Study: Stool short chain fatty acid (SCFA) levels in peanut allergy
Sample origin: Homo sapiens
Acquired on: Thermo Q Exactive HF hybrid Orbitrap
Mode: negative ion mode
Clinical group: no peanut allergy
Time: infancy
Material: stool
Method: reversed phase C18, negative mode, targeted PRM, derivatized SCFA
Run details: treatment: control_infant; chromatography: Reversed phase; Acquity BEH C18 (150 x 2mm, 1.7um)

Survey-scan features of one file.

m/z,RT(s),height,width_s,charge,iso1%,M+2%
235.9907,321,2.2e4,8,-,-,-
166.9262,321,9.0e3,16,-,-,-
410.8133,321,7.6e3,23,-,-,-
378.7794,321,5.1e3,12,-,-,-
238.0833,322,7.8e3,3,-,-,-
252.9955,322,6.1e3,5,-,-,-
210.9834,322,5.5e3,10,-,-,-
379.0348,322,1.3e4,3,-,-,-
163.0394,322,6.4e3,4,-,-,-
200.9330,322,5.8e3,3,-,-,-
174.0016,322,5.5e3,10,-,-,-
411.8556,322,6.0e3,16,-,-,-
331.0230,322,5.4e3,14,-,-,-
174.8284,322,5.2e3,7,-,-,-
160.9148,322,5.2e3,5,-,-,-
337.8896,323,7.9e3,30,-,-,-
218.9886,323,6.1e3,19,-,-,-
153.0162,323,5.1e3,2,-,-,-
259.8827,323,5.6e3,2,-,-,-
297.9011,323,5.2e3,3,-,-,-
251.0151,323,6.5e3,25,-,-,-
281.0260,323,5.9e3,8,-,-,-
358.8205,323,5.7e3,3,-,-,-
182.9769,323,6.9e3,18,-,-,-
217.0129,323,5.7e3,6,-,-,-
327.8600,324,6.2e3,24,-,-,-
321.1462,324,5.7e3,4,-,-,-
181.0092,324,5.4e3,3,-,-,-
370.8872,324,6.4e3,4,-,-,-
222.8992,324,6.1e3,7,-,-,-
243.9265,324,6.0e3,16,-,-,-
199.9361,324,5.6e3,9,-,-,-
372.9037,324,5.6e3,7,-,-,-
168.9805,324,5.4e3,18,-,-,-
316.8494,324,5.3e3,5,-,-,-
186.8923,324,5.3e3,1,-,-,-
245.1033,324,5.1e3,2,-,-,-
236.8875,324,6.3e3,20,-,-,-
359.8533,324,6.0e3,15,-,-,-
282.0737,325,8.9e3,4,-,-,-
